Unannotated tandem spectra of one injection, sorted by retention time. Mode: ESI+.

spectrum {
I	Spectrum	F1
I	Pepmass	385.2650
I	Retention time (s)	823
| peak_mz | intensity |
| --- | --- |
| 74.0485 | 683 |
| 167.0638 | 609 |
| 172.0655 | 658 |
| 256.2663 | 512 |
| 273.1265 | 999 |
| 301.1124 | 561 |
}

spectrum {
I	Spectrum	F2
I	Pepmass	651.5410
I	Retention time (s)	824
| peak_mz | intensity |
| --- | --- |
| 175.1487 | 365 |
| 198.1200 | 301 |
| 200.1034 | 396 |
| 277.1376 | 285 |
| 366.2110 | 396 |
| 391.3543 | 301 |
| 436.1229 | 333 |
| 542.4447 | 365 |
| 624.3682 | 285 |
| 633.1066 | 381 |
| 634.6514 | 999 |
| 635.4564 | 285 |
| 647.6967 | 777 |
}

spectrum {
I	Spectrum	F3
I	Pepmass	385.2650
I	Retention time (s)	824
| peak_mz | intensity |
| --- | --- |
| 118.9815 | 666 |
| 158.0997 | 666 |
| 221.1114 | 999 |
| 249.1081 | 428 |
| 257.1432 | 476 |
| 367.2619 | 476 |
| 369.1516 | 428 |
| 369.2240 | 595 |
}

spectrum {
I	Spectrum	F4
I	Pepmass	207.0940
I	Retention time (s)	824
| peak_mz | intensity |
| --- | --- |
| 83.0584 | 216 |
| 83.0667 | 407 |
| 98.9677 | 76 |
| 115.0560 | 73 |
| 119.0886 | 70 |
| 121.0861 | 227 |
| 123.0908 | 58 |
| 124.0891 | 886 |
| 124.9679 | 61 |
| 125.0947 | 268 |
| 148.0860 | 999 |
| 150.0274 | 81 |
| 150.0667 | 70 |
| 151.0315 | 113 |
| 165.1162 | 180 |
| 166.1380 | 81 |
| 190.1296 | 64 |
| 193.0997 | 111 |
}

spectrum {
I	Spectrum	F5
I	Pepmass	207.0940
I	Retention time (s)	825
| peak_mz | intensity |
| --- | --- |
| 66.0364 | 81 |
| 83.0595 | 230 |
| 98.0288 | 39 |
| 107.0581 | 68 |
| 108.0567 | 103 |
| 124.0786 | 100 |
| 124.0862 | 321 |
| 125.0960 | 68 |
| 134.0887 | 72 |
| 148.0877 | 999 |
| 149.0330 | 53 |
| 149.0853 | 53 |
| 165.1126 | 270 |
| 178.0507 | 57 |
}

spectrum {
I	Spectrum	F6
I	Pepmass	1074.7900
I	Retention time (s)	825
| peak_mz | intensity |
| --- | --- |
| 181.1902 | 45 |
| 233.1665 | 122 |
| 264.1902 | 84 |
| 292.2200 | 48 |
| 371.1106 | 45 |
| 389.7755 | 182 |
| 469.3097 | 45 |
| 476.3239 | 50 |
| 679.4702 | 53 |
| 846.9365 | 60 |
| 852.5914 | 60 |
| 920.9796 | 65 |
| 971.6841 | 50 |
| 998.6822 | 48 |
| 1034.8783 | 67 |
| 1034.9586 | 45 |
| 1066.7722 | 135 |
| 1074.7780 | 999 |
}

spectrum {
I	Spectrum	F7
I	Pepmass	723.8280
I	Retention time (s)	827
| peak_mz | intensity |
| --- | --- |
| 117.0955 | 550 |
| 186.1159 | 494 |
| 244.1586 | 883 |
| 253.1081 | 416 |
| 272.2599 | 733 |
| 313.2028 | 683 |
| 379.7445 | 932 |
| 390.2633 | 416 |
| 394.2856 | 500 |
| 438.2923 | 799 |
| 496.3271 | 833 |
| 496.8311 | 616 |
| 582.8834 | 433 |
| 583.3896 | 999 |
| 625.5276 | 633 |
| 661.5855 | 416 |
| 711.3118 | 533 |
| 719.9991 | 483 |
}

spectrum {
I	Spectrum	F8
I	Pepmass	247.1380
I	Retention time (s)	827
| peak_mz | intensity |
| --- | --- |
| 83.0565 | 66 |
| 121.0834 | 55 |
| 124.0877 | 999 |
| 124.0938 | 444 |
| 125.0887 | 69 |
| 129.0723 | 53 |
| 141.0096 | 227 |
| 148.0992 | 216 |
| 158.0967 | 53 |
| 180.9961 | 66 |
| 191.0009 | 50 |
| 201.0494 | 249 |
| 207.0344 | 61 |
}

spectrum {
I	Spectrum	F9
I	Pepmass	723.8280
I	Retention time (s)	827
| peak_mz | intensity |
| --- | --- |
| 175.1491 | 397 |
| 215.1459 | 347 |
| 215.1540 | 310 |
| 217.1081 | 483 |
| 233.1724 | 496 |
| 305.8637 | 360 |
| 331.2018 | 421 |
| 371.2386 | 446 |
| 380.2446 | 545 |
| 405.2686 | 360 |
| 409.2750 | 999 |
| 447.3005 | 335 |
| 451.2433 | 335 |
| 467.3171 | 719 |
| 487.3289 | 335 |
| 496.3328 | 459 |
| 554.3754 | 768 |
| 707.5199 | 471 |
}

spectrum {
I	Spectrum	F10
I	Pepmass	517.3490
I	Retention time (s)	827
| peak_mz | intensity |
| --- | --- |
| 99.0778 | 648 |
| 107.0749 | 972 |
| 123.1135 | 540 |
| 133.0843 | 729 |
| 135.0824 | 540 |
| 163.0537 | 567 |
| 281.0378 | 540 |
| 286.2255 | 513 |
| 417.4555 | 999 |
| 459.3365 | 594 |
| 477.3291 | 486 |
}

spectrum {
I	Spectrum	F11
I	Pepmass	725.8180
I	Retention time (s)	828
| peak_mz | intensity |
| --- | --- |
| 113.0694 | 153 |
| 311.1444 | 170 |
| 403.2654 | 205 |
| 403.3550 | 239 |
| 469.3359 | 162 |
| 509.3907 | 153 |
| 542.2514 | 179 |
| 643.8607 | 205 |
| 673.5856 | 205 |
| 684.9481 | 153 |
| 685.4246 | 999 |
| 685.4525 | 476 |
| 719.2151 | 153 |
}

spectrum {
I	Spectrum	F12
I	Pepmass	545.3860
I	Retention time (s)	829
| peak_mz | intensity |
| --- | --- |
| 103.0592 | 938 |
| 191.1106 | 999 |
| 279.1896 | 545 |
| 325.9405 | 636 |
| 486.2750 | 545 |
}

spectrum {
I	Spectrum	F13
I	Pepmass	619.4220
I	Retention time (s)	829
| peak_mz | intensity |
| --- | --- |
| 139.9159 | 869 |
| 147.1156 | 869 |
| 335.2991 | 782 |
| 359.2911 | 825 |
| 510.2099 | 999 |
| 561.4860 | 913 |
| 578.9549 | 782 |
}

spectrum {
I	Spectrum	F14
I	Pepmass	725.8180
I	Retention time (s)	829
| peak_mz | intensity |
| --- | --- |
| 91.0559 | 221 |
| 132.1070 | 221 |
| 157.0963 | 210 |
| 311.3329 | 221 |
| 371.2367 | 200 |
| 472.9496 | 189 |
| 523.4933 | 263 |
| 526.4539 | 263 |
| 613.4197 | 326 |
| 625.5845 | 263 |
| 663.3947 | 200 |
| 672.8303 | 263 |
| 679.9346 | 189 |
| 685.4429 | 999 |
| 685.4947 | 263 |
| 688.4087 | 210 |
| 697.2932 | 210 |
| 711.8274 | 210 |
}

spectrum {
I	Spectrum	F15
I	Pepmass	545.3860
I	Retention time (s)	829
| peak_mz | intensity |
| --- | --- |
| 223.1743 | 583 |
| 283.2531 | 583 |
| 313.2995 | 610 |
| 364.2385 | 500 |
| 413.1183 | 500 |
| 440.2780 | 999 |
| 449.8319 | 555 |
| 493.3536 | 666 |
}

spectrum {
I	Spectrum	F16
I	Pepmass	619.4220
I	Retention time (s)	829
| peak_mz | intensity |
| --- | --- |
| 137.0628 | 500 |
| 187.1698 | 526 |
| 400.3151 | 999 |
| 459.4904 | 526 |
| 503.7284 | 552 |
| 518.3715 | 500 |
| 601.5707 | 604 |
| 602.5617 | 710 |
}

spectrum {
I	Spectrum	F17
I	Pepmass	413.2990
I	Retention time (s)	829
| peak_mz | intensity |
| --- | --- |
| 104.1035 | 999 |
| 137.0508 | 758 |
| 138.0593 | 758 |
| 151.0226 | 724 |
| 165.1093 | 620 |
| 169.1223 | 861 |
| 191.0636 | 964 |
| 199.1581 | 827 |
| 249.1447 | 792 |
| 290.8128 | 689 |
| 307.1253 | 689 |
| 373.2065 | 689 |
| 396.1790 | 620 |
| 405.4078 | 689 |
| 405.6532 | 689 |
}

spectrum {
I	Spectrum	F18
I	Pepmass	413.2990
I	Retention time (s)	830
| peak_mz | intensity |
| --- | --- |
| 69.0467 | 714 |
| 136.0475 | 963 |
| 136.1113 | 999 |
| 140.9950 | 678 |
| 220.0272 | 820 |
| 318.0765 | 749 |
| 324.1552 | 678 |
| 326.9621 | 642 |
}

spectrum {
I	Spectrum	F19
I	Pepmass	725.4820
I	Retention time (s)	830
| peak_mz | intensity |
| --- | --- |
| 115.0659 | 272 |
| 198.1324 | 272 |
| 339.1765 | 234 |
| 380.3176 | 234 |
| 400.2209 | 545 |
| 415.6894 | 234 |
| 438.2926 | 311 |
| 439.2936 | 740 |
| 439.7963 | 285 |
| 453.3493 | 324 |
| 469.3820 | 234 |
| 476.1377 | 234 |
| 644.9441 | 428 |
| 669.4516 | 260 |
| 685.4288 | 454 |
| 685.4601 | 999 |
| 692.4471 | 246 |
| 699.4613 | 311 |
}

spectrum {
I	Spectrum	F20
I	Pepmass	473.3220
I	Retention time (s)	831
| peak_mz | intensity |
| --- | --- |
| 181.0378 | 461 |
| 185.1313 | 461 |
| 194.1638 | 691 |
| 263.0767 | 820 |
| 290.2977 | 563 |
| 420.3069 | 563 |
| 429.2481 | 538 |
| 446.2435 | 999 |
| 455.1578 | 769 |
| 456.2582 | 538 |
}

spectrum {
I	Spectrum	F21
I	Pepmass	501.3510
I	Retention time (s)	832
| peak_mz | intensity |
| --- | --- |
| 95.0850 | 218 |
| 124.0873 | 262 |
| 133.0945 | 305 |
| 135.0795 | 360 |
| 165.0361 | 218 |
| 194.2066 | 229 |
| 277.1653 | 999 |
| 277.1756 | 512 |
| 295.1623 | 480 |
| 295.1778 | 675 |
| 295.1879 | 807 |
| 319.1526 | 785 |
| 379.7983 | 262 |
}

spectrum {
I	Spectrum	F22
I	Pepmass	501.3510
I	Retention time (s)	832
| peak_mz | intensity |
| --- | --- |
| 81.0706 | 396 |
| 135.0763 | 310 |
| 135.0819 | 327 |
| 143.0904 | 362 |
| 183.0465 | 362 |
| 198.0479 | 396 |
| 237.1587 | 344 |
| 277.1626 | 310 |
| 293.1702 | 379 |
| 295.1653 | 821 |
| 295.1776 | 999 |
| 295.2010 | 362 |
| 303.3037 | 448 |
| 334.9513 | 430 |
| 373.1498 | 396 |
| 393.9782 | 465 |
| 403.9686 | 344 |
| 458.1670 | 706 |
}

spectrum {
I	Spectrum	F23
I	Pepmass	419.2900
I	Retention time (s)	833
| peak_mz | intensity |
| --- | --- |
| 71.0952 | 46 |
| 121.0251 | 46 |
| 127.1432 | 49 |
| 128.1480 | 54 |
| 149.0235 | 999 |
| 149.0607 | 211 |
| 171.1399 | 46 |
| 179.1004 | 54 |
| 191.0867 | 59 |
| 247.0788 | 49 |
| 251.0363 | 46 |
| 367.1598 | 75 |
| 379.3468 | 51 |
}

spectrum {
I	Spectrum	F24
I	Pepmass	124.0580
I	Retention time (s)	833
| peak_mz | intensity |
| --- | --- |
| 80.0545 | 75 |
| 83.0613 | 347 |
| 83.0662 | 999 |
| 107.0620 | 96 |
| 109.0539 | 92 |
}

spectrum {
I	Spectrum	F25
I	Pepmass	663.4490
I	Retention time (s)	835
| peak_mz | intensity |
| --- | --- |
| 133.0863 | 295 |
| 513.0815 | 393 |
| 516.3501 | 295 |
| 524.9305 | 295 |
| 551.3266 | 966 |
| 551.3535 | 409 |
| 552.3229 | 999 |
| 563.2679 | 311 |
| 607.3827 | 295 |
| 607.4150 | 671 |
| 608.4016 | 295 |
| 641.4258 | 327 |
| 647.2568 | 327 |
}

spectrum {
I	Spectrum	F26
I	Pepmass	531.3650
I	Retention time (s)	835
| peak_mz | intensity |
| --- | --- |
| 133.0737 | 500 |
| 205.0450 | 999 |
| 247.0456 | 500 |
| 276.2006 | 555 |
| 289.2960 | 500 |
| 296.1625 | 610 |
| 457.1807 | 500 |
| 485.4557 | 527 |
| 503.2551 | 500 |
}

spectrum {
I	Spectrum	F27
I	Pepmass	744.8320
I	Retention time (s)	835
| peak_mz | intensity |
| --- | --- |
| 415.3243 | 82 |
| 428.1637 | 58 |
| 459.2830 | 55 |
| 505.3365 | 64 |
| 531.2969 | 55 |
| 640.9698 | 58 |
| 660.4312 | 64 |
| 662.9380 | 55 |
| 680.3133 | 64 |
| 694.2508 | 61 |
| 727.2684 | 64 |
| 728.6465 | 58 |
| 744.8372 | 999 |
}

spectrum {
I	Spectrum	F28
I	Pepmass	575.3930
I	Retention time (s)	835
| peak_mz | intensity |
| --- | --- |
| 273.2695 | 44 |
| 389.2626 | 46 |
| 531.3259 | 39 |
| 575.4006 | 999 |
}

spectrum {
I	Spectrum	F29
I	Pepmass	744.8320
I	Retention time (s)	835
| peak_mz | intensity |
| --- | --- |
| 166.1293 | 207 |
| 175.0966 | 134 |
| 283.7414 | 134 |
| 341.2597 | 120 |
| 395.9659 | 127 |
| 519.2239 | 181 |
| 523.3100 | 120 |
| 538.9256 | 221 |
| 563.3781 | 140 |
| 619.4032 | 147 |
| 635.9763 | 348 |
| 636.5416 | 140 |
| 660.5245 | 134 |
| 717.4828 | 134 |
| 728.9799 | 140 |
| 739.5041 | 120 |
| 740.7442 | 314 |
| 744.8419 | 999 |
}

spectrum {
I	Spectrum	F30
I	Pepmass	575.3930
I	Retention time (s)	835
| peak_mz | intensity |
| --- | --- |
| 87.0527 | 727 |
| 133.0908 | 999 |
| 195.1205 | 606 |
| 329.0800 | 666 |
| 351.1702 | 606 |
| 355.0630 | 666 |
| 458.3217 | 545 |
| 498.3272 | 636 |
}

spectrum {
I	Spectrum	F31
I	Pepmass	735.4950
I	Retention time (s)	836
| peak_mz | intensity |
| --- | --- |
| 69.0757 | 122 |
| 265.2054 | 114 |
| 348.1554 | 40 |
| 389.2355 | 53 |
| 395.2538 | 46 |
| 396.4336 | 49 |
| 409.2780 | 53 |
| 430.4474 | 40 |
| 628.5258 | 56 |
| 645.5123 | 39 |
| 646.5012 | 63 |
| 689.4965 | 37 |
| 690.4778 | 46 |
| 690.5266 | 55 |
| 695.3804 | 39 |
| 700.6637 | 46 |
| 718.4752 | 49 |
| 735.5060 | 999 |
}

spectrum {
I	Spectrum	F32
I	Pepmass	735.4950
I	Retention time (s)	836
| peak_mz | intensity |
| --- | --- |
| 74.0898 | 524 |
| 95.0846 | 624 |
| 158.1216 | 449 |
| 215.1376 | 599 |
| 352.3265 | 449 |
| 395.2446 | 999 |
| 458.3815 | 474 |
| 463.3138 | 500 |
| 491.4258 | 449 |
| 504.2974 | 749 |
| 607.8719 | 524 |
| 615.6237 | 599 |
| 661.4830 | 474 |
| 689.5016 | 524 |
| 691.4733 | 474 |
}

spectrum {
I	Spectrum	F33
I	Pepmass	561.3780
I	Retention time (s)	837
| peak_mz | intensity |
| --- | --- |
| 439.8109 | 86 |
| 490.3265 | 147 |
| 507.9215 | 90 |
| 525.3372 | 90 |
| 527.2841 | 102 |
| 561.3769 | 999 |
}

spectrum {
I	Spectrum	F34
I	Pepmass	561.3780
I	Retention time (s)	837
| peak_mz | intensity |
| --- | --- |
| 117.0872 | 149 |
| 220.1171 | 149 |
| 287.2472 | 289 |
| 297.7814 | 248 |
| 319.0763 | 206 |
| 335.2296 | 281 |
| 439.8113 | 463 |
| 561.3745 | 999 |
}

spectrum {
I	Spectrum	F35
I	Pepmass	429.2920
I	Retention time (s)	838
| peak_mz | intensity |
| --- | --- |
| 144.0235 | 791 |
| 239.0868 | 833 |
| 307.8056 | 916 |
| 411.2590 | 999 |
}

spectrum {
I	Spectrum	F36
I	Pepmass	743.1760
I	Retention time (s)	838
| peak_mz | intensity |
| --- | --- |
| 115.0708 | 454 |
| 115.0774 | 618 |
| 169.1889 | 490 |
| 207.1339 | 363 |
| 215.1372 | 637 |
| 215.1450 | 363 |
| 273.2018 | 636 |
| 278.1447 | 599 |
| 293.6945 | 509 |
| 351.7233 | 454 |
| 371.2544 | 654 |
| 400.2557 | 999 |
| 525.3450 | 962 |
| 553.3657 | 490 |
| 669.4476 | 399 |
| 670.4581 | 436 |
| 701.9589 | 381 |
| 711.9676 | 436 |
}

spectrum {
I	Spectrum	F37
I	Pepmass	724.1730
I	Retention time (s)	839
| peak_mz | intensity |
| --- | --- |
| 88.0745 | 294 |
| 117.0776 | 221 |
| 155.1008 | 252 |
| 204.1001 | 999 |
| 215.1364 | 389 |
| 244.1622 | 231 |
| 349.3864 | 315 |
| 374.2189 | 200 |
| 572.7979 | 189 |
| 583.3857 | 284 |
| 667.4459 | 273 |
| 698.9681 | 221 |
}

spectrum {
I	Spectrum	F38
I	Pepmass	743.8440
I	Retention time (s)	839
| peak_mz | intensity |
| --- | --- |
| 187.1248 | 281 |
| 305.8732 | 281 |
| 329.1941 | 366 |
| 401.3978 | 999 |
| 467.2910 | 310 |
| 467.3052 | 295 |
| 485.3370 | 535 |
| 516.8558 | 310 |
| 585.6302 | 450 |
| 617.2595 | 760 |
| 621.4243 | 338 |
| 632.9245 | 310 |
| 635.5779 | 366 |
| 650.8754 | 295 |
| 661.9471 | 310 |
| 681.5825 | 281 |
| 715.4465 | 267 |
| 740.2330 | 478 |
}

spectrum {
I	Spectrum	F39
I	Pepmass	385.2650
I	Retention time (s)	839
| peak_mz | intensity |
| --- | --- |
| 135.1160 | 666 |
| 151.0653 | 666 |
| 160.1285 | 851 |
| 217.1121 | 666 |
| 228.1182 | 999 |
| 236.2202 | 666 |
| 283.0808 | 703 |
| 299.2741 | 851 |
| 367.2185 | 777 |
}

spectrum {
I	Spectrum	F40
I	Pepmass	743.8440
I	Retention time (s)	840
| peak_mz | intensity |
| --- | --- |
| 115.0795 | 475 |
| 186.1308 | 868 |
| 219.1634 | 491 |
| 233.1777 | 328 |
| 244.1689 | 393 |
| 277.2139 | 393 |
| 381.2411 | 442 |
| 423.7881 | 868 |
| 438.7951 | 999 |
| 467.8147 | 328 |
| 497.8401 | 573 |
| 562.3776 | 459 |
| 574.8840 | 344 |
| 613.9099 | 377 |
| 639.4422 | 426 |
| 716.4550 | 328 |
| 728.5626 | 459 |
| 739.5394 | 639 |
}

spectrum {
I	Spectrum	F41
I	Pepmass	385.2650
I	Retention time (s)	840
| peak_mz | intensity |
| --- | --- |
| 108.0834 | 243 |
| 115.9565 | 231 |
| 125.0251 | 256 |
| 129.0735 | 307 |
| 147.0863 | 461 |
| 151.0385 | 243 |
| 200.1622 | 231 |
| 201.0446 | 359 |
| 271.1183 | 256 |
| 273.1226 | 294 |
| 276.1047 | 999 |
| 301.0698 | 282 |
| 325.1557 | 256 |
| 367.3404 | 243 |
| 368.2759 | 320 |
}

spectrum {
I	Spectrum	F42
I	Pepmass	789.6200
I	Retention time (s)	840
| peak_mz | intensity |
| --- | --- |
| 194.1566 | 96 |
| 215.1493 | 87 |
| 377.8904 | 75 |
| 478.7477 | 75 |
| 559.3531 | 54 |
| 657.7872 | 63 |
| 680.9167 | 54 |
| 789.6132 | 999 |
}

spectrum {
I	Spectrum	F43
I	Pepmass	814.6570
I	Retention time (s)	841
| peak_mz | intensity |
| --- | --- |
| 300.8749 | 98 |
| 425.2621 | 60 |
| 429.0940 | 53 |
| 505.3576 | 62 |
| 538.5455 | 51 |
| 714.9569 | 43 |
| 787.5275 | 51 |
| 807.8152 | 47 |
| 814.6562 | 999 |
}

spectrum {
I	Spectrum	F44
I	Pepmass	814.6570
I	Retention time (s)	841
| peak_mz | intensity |
| --- | --- |
| 387.2286 | 53 |
| 413.3094 | 51 |
| 672.6331 | 59 |
| 677.4332 | 53 |
| 747.4801 | 104 |
| 762.7710 | 76 |
| 773.4994 | 56 |
| 774.2130 | 87 |
| 814.6511 | 999 |
}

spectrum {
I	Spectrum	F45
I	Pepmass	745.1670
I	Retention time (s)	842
| peak_mz | intensity |
| --- | --- |
| 117.0902 | 20 |
| 175.1422 | 20 |
| 185.1160 | 34 |
| 309.1861 | 20 |
| 488.9586 | 20 |
| 513.6728 | 52 |
| 620.3849 | 35 |
| 651.3488 | 26 |
| 700.5901 | 21 |
| 702.5582 | 49 |
| 704.9744 | 52 |
| 714.5703 | 22 |
| 745.1736 | 999 |
}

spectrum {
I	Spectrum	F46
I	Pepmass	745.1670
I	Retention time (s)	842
| peak_mz | intensity |
| --- | --- |
| 100.0772 | 16 |
| 185.1192 | 17 |
| 233.1757 | 16 |
| 357.2117 | 38 |
| 366.2731 | 19 |
| 410.2612 | 20 |
| 460.9432 | 17 |
| 621.4133 | 16 |
| 660.5151 | 19 |
| 671.4766 | 19 |
| 703.2443 | 21 |
| 731.5049 | 21 |
| 741.9618 | 16 |
| 745.1744 | 999 |
}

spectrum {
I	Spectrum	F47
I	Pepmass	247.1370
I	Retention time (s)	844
| peak_mz | intensity |
| --- | --- |
| 65.0425 | 155 |
| 83.0627 | 108 |
| 102.0917 | 59 |
| 107.0499 | 62 |
| 107.0624 | 328 |
| 124.0737 | 135 |
| 124.0854 | 999 |
| 124.0973 | 352 |
| 125.0925 | 185 |
| 141.0162 | 120 |
| 148.0835 | 62 |
| 148.0925 | 120 |
| 161.0976 | 88 |
| 165.1184 | 88 |
| 168.1154 | 76 |
| 176.1136 | 59 |
| 201.0412 | 70 |
| 207.1234 | 62 |
}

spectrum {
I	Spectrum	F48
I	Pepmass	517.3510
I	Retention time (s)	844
| peak_mz | intensity |
| --- | --- |
| 100.1168 | 538 |
| 109.0683 | 538 |
| 141.0950 | 640 |
| 192.1043 | 487 |
| 207.0400 | 615 |
| 237.2097 | 487 |
| 303.1551 | 461 |
| 315.2737 | 512 |
| 395.1366 | 717 |
| 415.0345 | 794 |
| 442.2589 | 999 |
| 472.3906 | 692 |
| 477.2612 | 512 |
}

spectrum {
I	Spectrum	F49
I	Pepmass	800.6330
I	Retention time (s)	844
| peak_mz | intensity |
| --- | --- |
| 139.0875 | 50 |
| 175.1241 | 45 |
| 346.2820 | 63 |
| 387.1720 | 65 |
| 425.3337 | 55 |
| 465.3354 | 111 |
| 469.3125 | 58 |
| 490.1257 | 50 |
| 515.3649 | 45 |
| 544.3975 | 53 |
| 610.3798 | 53 |
| 670.4484 | 63 |
| 757.0275 | 161 |
| 760.4801 | 53 |
| 772.4752 | 50 |
| 800.6406 | 999 |
}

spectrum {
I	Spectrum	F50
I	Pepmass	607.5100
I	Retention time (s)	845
| peak_mz | intensity |
| --- | --- |
| 117.9613 | 785 |
| 234.2224 | 678 |
| 253.2643 | 892 |
| 440.2179 | 714 |
| 495.2819 | 999 |
| 521.0533 | 678 |
| 545.4748 | 999 |
| 551.3296 | 714 |
| 551.3558 | 642 |
| 590.5553 | 678 |
}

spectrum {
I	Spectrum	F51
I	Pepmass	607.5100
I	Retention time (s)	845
| peak_mz | intensity |
| --- | --- |
| 195.0891 | 999 |
| 323.3086 | 678 |
| 468.3467 | 964 |
| 475.2520 | 857 |
| 601.6044 | 714 |
}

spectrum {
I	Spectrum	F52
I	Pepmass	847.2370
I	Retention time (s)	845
| peak_mz | intensity |
| --- | --- |
| 349.2346 | 34 |
| 477.3055 | 56 |
| 623.4141 | 44 |
| 675.2701 | 34 |
| 727.7083 | 39 |
| 811.7502 | 36 |
| 847.2398 | 999 |
}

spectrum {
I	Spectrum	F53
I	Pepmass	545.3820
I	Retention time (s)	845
| peak_mz | intensity |
| --- | --- |
| 113.0999 | 545 |
| 121.0631 | 727 |
| 213.0703 | 636 |
| 226.1591 | 636 |
| 257.0942 | 666 |
| 363.1747 | 999 |
| 499.2861 | 606 |
| 500.2764 | 606 |
| 505.4011 | 818 |
| 527.4863 | 606 |
| 528.2611 | 545 |
}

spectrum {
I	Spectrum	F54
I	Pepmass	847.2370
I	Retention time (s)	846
| peak_mz | intensity |
| --- | --- |
| 147.0620 | 49 |
| 488.7709 | 45 |
| 604.3917 | 83 |
| 611.7504 | 40 |
| 631.1287 | 45 |
| 662.4376 | 47 |
| 753.6725 | 42 |
| 767.7354 | 45 |
| 795.7313 | 40 |
| 798.8948 | 49 |
| 847.2440 | 999 |
}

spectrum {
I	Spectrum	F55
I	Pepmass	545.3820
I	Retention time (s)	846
| peak_mz | intensity |
| --- | --- |
| 109.1032 | 580 |
| 207.2087 | 806 |
| 255.2489 | 999 |
| 383.3615 | 580 |
| 418.2734 | 967 |
| 454.2850 | 677 |
| 464.1770 | 967 |
| 472.2481 | 612 |
| 518.3232 | 580 |
| 528.4030 | 870 |
| 528.5054 | 645 |
}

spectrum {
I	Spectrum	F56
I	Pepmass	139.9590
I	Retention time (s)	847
| peak_mz | intensity |
| --- | --- |
| 80.9738 | 136 |
| 95.0503 | 35 |
| 95.0558 | 54 |
| 100.0712 | 234 |
| 100.0788 | 999 |
| 105.0672 | 31 |
}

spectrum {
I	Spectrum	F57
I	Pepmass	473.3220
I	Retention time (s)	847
| peak_mz | intensity |
| --- | --- |
| 207.0656 | 316 |
| 296.1530 | 333 |
| 407.0002 | 300 |
| 428.0685 | 400 |
| 446.2608 | 999 |
}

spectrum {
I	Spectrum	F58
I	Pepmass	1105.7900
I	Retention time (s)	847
| peak_mz | intensity |
| --- | --- |
| 605.5464 | 336 |
| 909.6969 | 206 |
| 1022.9193 | 608 |
| 1028.4109 | 195 |
| 1047.7277 | 206 |
| 1105.8041 | 999 |
}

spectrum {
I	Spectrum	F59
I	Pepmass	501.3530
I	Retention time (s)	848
| peak_mz | intensity |
| --- | --- |
| 136.0836 | 169 |
| 165.0375 | 372 |
| 167.1019 | 161 |
| 221.0830 | 169 |
| 277.1579 | 305 |
| 291.7131 | 212 |
| 295.1627 | 672 |
| 295.1874 | 999 |
| 379.8145 | 279 |
}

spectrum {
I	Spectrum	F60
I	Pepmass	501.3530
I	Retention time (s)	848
| peak_mz | intensity |
| --- | --- |
| 135.0858 | 120 |
| 140.0771 | 166 |
| 229.1587 | 133 |
| 247.0392 | 120 |
| 277.1713 | 233 |
| 295.1732 | 999 |
| 295.1863 | 803 |
| 305.1605 | 120 |
| 313.2824 | 166 |
| 326.9589 | 133 |
| 333.1135 | 213 |
| 439.3448 | 127 |
}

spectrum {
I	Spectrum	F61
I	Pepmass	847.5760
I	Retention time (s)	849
| peak_mz | intensity |
| --- | --- |
| 166.1132 | 224 |
| 268.1207 | 158 |
| 382.7580 | 138 |
| 391.2910 | 122 |
| 549.5209 | 199 |
| 555.1553 | 127 |
| 572.4198 | 204 |
| 621.6017 | 606 |
| 678.1831 | 112 |
| 679.5257 | 219 |
| 721.8971 | 97 |
| 748.4780 | 138 |
| 847.5782 | 999 |
}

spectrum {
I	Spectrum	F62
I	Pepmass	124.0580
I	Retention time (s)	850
| peak_mz | intensity |
| --- | --- |
| 81.0571 | 219 |
| 83.0476 | 402 |
| 83.0572 | 781 |
| 83.0626 | 999 |
| 107.0563 | 232 |
| 107.0648 | 232 |
| 107.0906 | 244 |
| 109.0704 | 219 |
}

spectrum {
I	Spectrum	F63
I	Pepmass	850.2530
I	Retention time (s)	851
| peak_mz | intensity |
| --- | --- |
| 223.0656 | 119 |
| 281.0502 | 133 |
| 281.0615 | 56 |
| 282.0522 | 34 |
| 297.0847 | 103 |
| 341.0207 | 83 |
| 355.0704 | 700 |
| 356.0730 | 184 |
| 371.1028 | 999 |
| 372.1031 | 254 |
| 429.0911 | 310 |
| 430.0916 | 84 |
| 445.1230 | 337 |
| 446.1179 | 78 |
| 503.1133 | 116 |
}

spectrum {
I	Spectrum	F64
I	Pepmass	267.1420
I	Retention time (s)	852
| peak_mz | intensity |
| --- | --- |
| 80.9746 | 106 |
| 85.0589 | 50 |
| 98.9848 | 999 |
| 184.1743 | 95 |
| 195.1077 | 53 |
| 201.0291 | 63 |
| 207.9989 | 48 |
| 222.9316 | 53 |
| 223.9870 | 71 |
| 252.1567 | 85 |
}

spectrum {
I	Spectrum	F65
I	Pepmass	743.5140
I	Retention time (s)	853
| peak_mz | intensity |
| --- | --- |
| 76.0331 | 226 |
| 247.8284 | 269 |
| 267.1697 | 295 |
| 273.1768 | 390 |
| 302.7066 | 382 |
| 409.2683 | 999 |
| 438.7981 | 243 |
| 467.3058 | 669 |
| 467.8040 | 226 |
| 468.3226 | 487 |
| 496.8228 | 417 |
| 554.3752 | 634 |
| 556.3808 | 261 |
| 562.3776 | 243 |
| 583.8923 | 243 |
| 657.3696 | 400 |
| 659.4225 | 348 |
| 715.4316 | 261 |
}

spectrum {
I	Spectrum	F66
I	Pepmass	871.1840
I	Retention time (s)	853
| peak_mz | intensity |
| --- | --- |
| 71.0872 | 27 |
| 219.2256 | 27 |
| 427.0384 | 28 |
| 560.7408 | 57 |
| 579.4261 | 28 |
| 614.1407 | 44 |
| 651.3433 | 55 |
| 745.1773 | 49 |
| 814.7134 | 32 |
| 849.4788 | 34 |
| 853.6730 | 41 |
| 857.0409 | 28 |
| 871.1841 | 999 |
}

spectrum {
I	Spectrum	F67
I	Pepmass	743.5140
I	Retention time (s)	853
| peak_mz | intensity |
| --- | --- |
| 227.2388 | 440 |
| 267.8456 | 345 |
| 331.7379 | 404 |
| 345.2386 | 309 |
| 351.2284 | 654 |
| 380.2493 | 333 |
| 381.4074 | 369 |
| 409.7583 | 559 |
| 438.2903 | 666 |
| 490.1699 | 440 |
| 518.5376 | 345 |
| 554.8651 | 535 |
| 583.4197 | 440 |
| 583.8904 | 511 |
| 632.4518 | 333 |
| 698.4723 | 999 |
| 707.9233 | 404 |
| 728.5062 | 392 |
}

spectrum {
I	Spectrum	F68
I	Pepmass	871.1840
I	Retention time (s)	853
| peak_mz | intensity |
| --- | --- |
| 130.0356 | 46 |
| 249.1653 | 51 |
| 420.8934 | 66 |
| 588.9947 | 48 |
| 601.4939 | 56 |
| 680.4906 | 71 |
| 701.5369 | 51 |
| 849.2469 | 99 |
| 855.2100 | 51 |
| 855.2997 | 74 |
| 871.1713 | 786 |
| 871.1960 | 999 |
}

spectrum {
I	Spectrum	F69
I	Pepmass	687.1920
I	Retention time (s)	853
| peak_mz | intensity |
| --- | --- |
| 148.0701 | 123 |
| 221.0853 | 180 |
| 222.0896 | 162 |
| 223.0817 | 131 |
| 341.0261 | 136 |
| 342.0086 | 203 |
| 343.0161 | 511 |
| 356.0671 | 230 |
| 356.0830 | 205 |
| 357.0658 | 155 |
| 357.0809 | 246 |
| 429.0930 | 113 |
| 430.0908 | 180 |
| 430.1106 | 226 |
| 431.0765 | 460 |
| 431.0972 | 565 |
| 432.0876 | 999 |
| 647.0406 | 162 |
}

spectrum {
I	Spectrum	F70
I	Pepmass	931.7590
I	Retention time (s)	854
| peak_mz | intensity |
| --- | --- |
| 179.1105 | 31 |
| 229.1481 | 72 |
| 524.3509 | 32 |
| 626.1985 | 145 |
| 745.1769 | 38 |
| 789.6124 | 32 |
| 931.7601 | 999 |
}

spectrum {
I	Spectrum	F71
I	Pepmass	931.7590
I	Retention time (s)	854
| peak_mz | intensity |
| --- | --- |
| 302.1656 | 418 |
| 367.3206 | 488 |
| 495.9955 | 604 |
| 604.4750 | 418 |
| 681.4708 | 511 |
| 833.0201 | 557 |
| 836.1326 | 999 |
| 840.7532 | 418 |
| 891.6459 | 465 |
| 900.9343 | 860 |
| 905.5901 | 465 |
}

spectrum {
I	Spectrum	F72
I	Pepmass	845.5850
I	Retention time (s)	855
| peak_mz | intensity |
| --- | --- |
| 205.1192 | 367 |
| 206.1370 | 469 |
| 214.1279 | 367 |
| 275.0443 | 408 |
| 305.3351 | 734 |
| 335.2270 | 510 |
| 369.2380 | 367 |
| 447.2985 | 367 |
| 449.2375 | 387 |
| 542.3658 | 469 |
| 563.3934 | 999 |
| 680.4559 | 387 |
| 737.5146 | 408 |
| 738.5029 | 367 |
| 777.5143 | 367 |
| 794.5276 | 367 |
| 799.5914 | 367 |
}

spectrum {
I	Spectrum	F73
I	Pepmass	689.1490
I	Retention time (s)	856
| peak_mz | intensity |
| --- | --- |
| 124.0953 | 28 |
| 222.0960 | 15 |
| 297.1031 | 16 |
| 343.0168 | 15 |
| 344.0164 | 77 |
| 345.0179 | 26 |
| 358.0937 | 18 |
| 391.4386 | 14 |
| 395.3531 | 14 |
| 431.0844 | 24 |
| 432.0984 | 35 |
| 433.0827 | 31 |
| 434.0909 | 13 |
| 483.5872 | 16 |
| 504.3129 | 16 |
| 504.3313 | 16 |
| 561.6004 | 22 |
| 689.1574 | 999 |
}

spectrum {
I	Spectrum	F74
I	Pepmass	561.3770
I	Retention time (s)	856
| peak_mz | intensity |
| --- | --- |
| 100.1110 | 645 |
| 116.0813 | 838 |
| 230.1313 | 677 |
| 231.9843 | 645 |
| 349.2928 | 742 |
| 386.0218 | 613 |
| 439.8144 | 774 |
| 465.3568 | 580 |
| 487.4157 | 999 |
| 498.2588 | 580 |
| 502.3867 | 580 |
| 521.3962 | 709 |
}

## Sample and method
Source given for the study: cover crops
Preparation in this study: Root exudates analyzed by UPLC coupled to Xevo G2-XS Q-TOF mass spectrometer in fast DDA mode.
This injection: material: root exudate
Dataset: CoverCrop RootExudates LCMS/MS DDA
